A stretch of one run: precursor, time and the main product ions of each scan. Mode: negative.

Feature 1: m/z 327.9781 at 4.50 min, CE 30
mz  intensity
313.0374  32
270.0168  72
242.0213  100

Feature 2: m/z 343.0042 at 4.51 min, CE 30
mz  intensity
328.0562  7
313.2904  3
313.0353  100
298.0118  9
285.0414  14
270.0160  16
269.0459  12
257.0467  6
254.0223  15
242.0206  16
165.0161  4

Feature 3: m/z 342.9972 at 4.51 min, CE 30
mz  intensity
328.0587  8
313.0361  100
285.0402  13
270.0171  19
269.0448  8
257.0449  12
254.0244  10
242.0236  13
226.0244  5

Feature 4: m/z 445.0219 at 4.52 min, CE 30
mz  intensity
423.0392  100

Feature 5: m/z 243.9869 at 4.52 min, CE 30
mz  intensity
242.0232  100
239.0352  20
227.0350  25
214.0290  39

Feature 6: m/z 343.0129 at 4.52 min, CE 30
mz  intensity
313.0357  100
298.0126  10
285.0406  25
270.0165  16
269.0452  12
257.0477  11
254.0243  13
242.0200  24
241.0521  4
226.0282  5
213.0585  3

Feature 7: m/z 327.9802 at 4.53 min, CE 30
mz  intensity
313.0344  32
270.0171  37
242.0208  100
212.1387  28

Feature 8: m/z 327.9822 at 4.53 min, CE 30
mz  intensity
313.0373  71
270.0167  66
242.0209  100

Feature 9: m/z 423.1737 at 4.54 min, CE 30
mz  intensity
343.0827  26
328.0593  100
313.0357  78
285.0410  5

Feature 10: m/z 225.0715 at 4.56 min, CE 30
mz  intensity
169.6631  100

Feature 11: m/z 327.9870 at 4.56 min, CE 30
mz  intensity
285.0367  57
270.0145  88
242.0202  100
176.6374  48

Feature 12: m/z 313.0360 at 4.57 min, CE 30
mz  intensity
242.0230  100
241.0160  75
226.0285  56
186.0315  37

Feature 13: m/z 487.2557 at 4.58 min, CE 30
mz  intensity
160.6259  100

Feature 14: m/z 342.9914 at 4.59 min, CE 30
mz  intensity
313.0368  100
285.0426  29
270.0183  23
269.0473  18
254.0221  13
242.0210  22

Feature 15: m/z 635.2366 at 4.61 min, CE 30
mz  intensity
591.2473  100
549.2314  7
375.0740  5
179.0362  8
161.0242  100
146.1449  2
135.0462  6
119.1532  6

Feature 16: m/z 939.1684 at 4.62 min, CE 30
mz  intensity
423.7492  6
423.0406  100
343.0826  30

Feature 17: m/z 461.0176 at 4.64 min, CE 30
mz  intensity
415.0095  34
313.0709  100
298.0506  50
295.0628  27

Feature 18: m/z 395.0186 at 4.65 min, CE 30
mz  intensity
315.0788  16
315.0508  37
313.0726  38
300.0547  61
300.0286  25
298.0478  87
285.0287  20
283.0247  100
255.0307  9
193.0157  14
165.0185  61

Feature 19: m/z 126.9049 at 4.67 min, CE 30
mz  intensity
126.9022  100

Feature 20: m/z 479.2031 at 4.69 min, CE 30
mz  intensity
479.2009  45
293.1740  23
267.1956  100
259.0086  14

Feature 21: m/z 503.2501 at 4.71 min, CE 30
mz  intensity
183.1392  100

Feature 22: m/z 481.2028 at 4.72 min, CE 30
mz  intensity
481.2043  24
401.2466  100
328.0614  18
272.1836  32
203.0825  53

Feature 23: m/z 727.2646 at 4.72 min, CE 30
mz  intensity
683.2727  33
651.2435  78
607.2592  100
547.2328  34
285.1254  30

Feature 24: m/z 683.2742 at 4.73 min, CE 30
mz  intensity
651.2480  100
607.2596  72
285.1233  71

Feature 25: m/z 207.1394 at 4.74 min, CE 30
mz  intensity
207.1388  100
152.0831  39

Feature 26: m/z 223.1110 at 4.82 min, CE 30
mz  intensity
151.0391  100

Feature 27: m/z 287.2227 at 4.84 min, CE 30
mz  intensity
287.2223  100

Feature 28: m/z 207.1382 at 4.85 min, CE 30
mz  intensity
207.1387  100

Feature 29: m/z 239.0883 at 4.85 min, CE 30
mz  intensity
139.0404  100

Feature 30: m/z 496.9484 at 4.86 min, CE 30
mz  intensity
416.9899  100

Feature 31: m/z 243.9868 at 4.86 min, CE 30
mz  intensity
242.0221  100
241.0163  39
210.0325  21
149.0069  50

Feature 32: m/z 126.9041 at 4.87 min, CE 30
mz  intensity
126.9041  100

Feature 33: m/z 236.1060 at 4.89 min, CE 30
mz  intensity
177.0932  100
148.0559  40

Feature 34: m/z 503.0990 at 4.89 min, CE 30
mz  intensity
193.0500  100
135.0436  38

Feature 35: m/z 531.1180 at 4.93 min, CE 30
mz  intensity
339.0495  100
207.0516  62
135.0452  57

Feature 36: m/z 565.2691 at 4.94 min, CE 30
mz  intensity
565.2674  100

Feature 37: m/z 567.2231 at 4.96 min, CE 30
mz  intensity
567.2693  100

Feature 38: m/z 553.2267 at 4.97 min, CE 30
mz  intensity
127.0013  100

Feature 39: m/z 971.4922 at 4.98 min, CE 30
mz  intensity
161.0455  100

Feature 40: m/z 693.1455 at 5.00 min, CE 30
mz  intensity
339.0512  100

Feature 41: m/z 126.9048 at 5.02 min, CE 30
mz  intensity
126.9046  100

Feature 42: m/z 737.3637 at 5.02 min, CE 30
mz  intensity
415.1438  70
397.1364  71
293.2117  100

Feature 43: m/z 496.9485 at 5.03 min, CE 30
mz  intensity
416.9902  100

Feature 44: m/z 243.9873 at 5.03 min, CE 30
mz  intensity
242.0236  100
227.0341  69
198.0309  43

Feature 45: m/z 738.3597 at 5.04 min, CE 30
mz  intensity
692.3736  48
415.1480  93
294.2170  100
293.2101  77

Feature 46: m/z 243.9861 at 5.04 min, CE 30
mz  intensity
242.0221  100

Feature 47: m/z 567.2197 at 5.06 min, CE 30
mz  intensity
451.2226  100

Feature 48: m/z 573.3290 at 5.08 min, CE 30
mz  intensity
509.7029  28
375.0707  100

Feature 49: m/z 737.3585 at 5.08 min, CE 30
mz  intensity
439.1127  6
415.1462  34
397.1372  32
293.2113  100

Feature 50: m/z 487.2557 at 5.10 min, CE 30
mz  intensity
139.5843  100

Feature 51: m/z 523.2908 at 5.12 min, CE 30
mz  intensity
523.2918  83
449.2552  50
431.2445  100
161.0248  75

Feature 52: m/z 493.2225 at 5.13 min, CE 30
mz  intensity
325.2005  34
307.1931  17
293.1762  100
249.1867  35

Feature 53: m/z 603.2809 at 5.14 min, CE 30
mz  intensity
603.2842  60
161.0245  100
135.0447  19

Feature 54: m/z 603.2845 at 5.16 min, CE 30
mz  intensity
603.2862  32
390.8179  19
179.0351  51
161.0257  100

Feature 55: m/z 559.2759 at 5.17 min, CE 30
mz  intensity
523.2937  100
431.2473  34
161.0251  49

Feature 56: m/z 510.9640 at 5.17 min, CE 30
mz  intensity
431.0072  100
313.0354  19

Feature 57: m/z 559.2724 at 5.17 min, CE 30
mz  intensity
523.2924  100
449.2570  62
448.7693  31
431.2430  79

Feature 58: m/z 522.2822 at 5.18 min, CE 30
mz  intensity
522.2797  52
448.2424  85
430.2324  100
263.1497  26
162.0279  46
161.0232  52

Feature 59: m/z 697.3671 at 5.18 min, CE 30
mz  intensity
697.3650  100

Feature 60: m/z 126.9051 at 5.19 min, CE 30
mz  intensity
126.9052  100

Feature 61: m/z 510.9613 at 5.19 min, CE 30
mz  intensity
433.0903  10
431.0069  100
415.9769  23
313.0331  17

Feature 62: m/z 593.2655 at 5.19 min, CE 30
mz  intensity
593.2662  100
225.0067  10

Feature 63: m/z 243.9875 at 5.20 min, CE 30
mz  intensity
242.0224  100
214.0287  89

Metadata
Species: Ipomoea batatas
Mass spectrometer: Shimadzu LCMS-9030
Method: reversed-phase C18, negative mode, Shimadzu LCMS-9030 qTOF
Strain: Atacama
Material: leaves
Extract: 80% methanol
Sample: number: 1; chromatography: Reversed phase; Shim pack Velox C18 (100 x 2.1 mm, 2.7 um)
Data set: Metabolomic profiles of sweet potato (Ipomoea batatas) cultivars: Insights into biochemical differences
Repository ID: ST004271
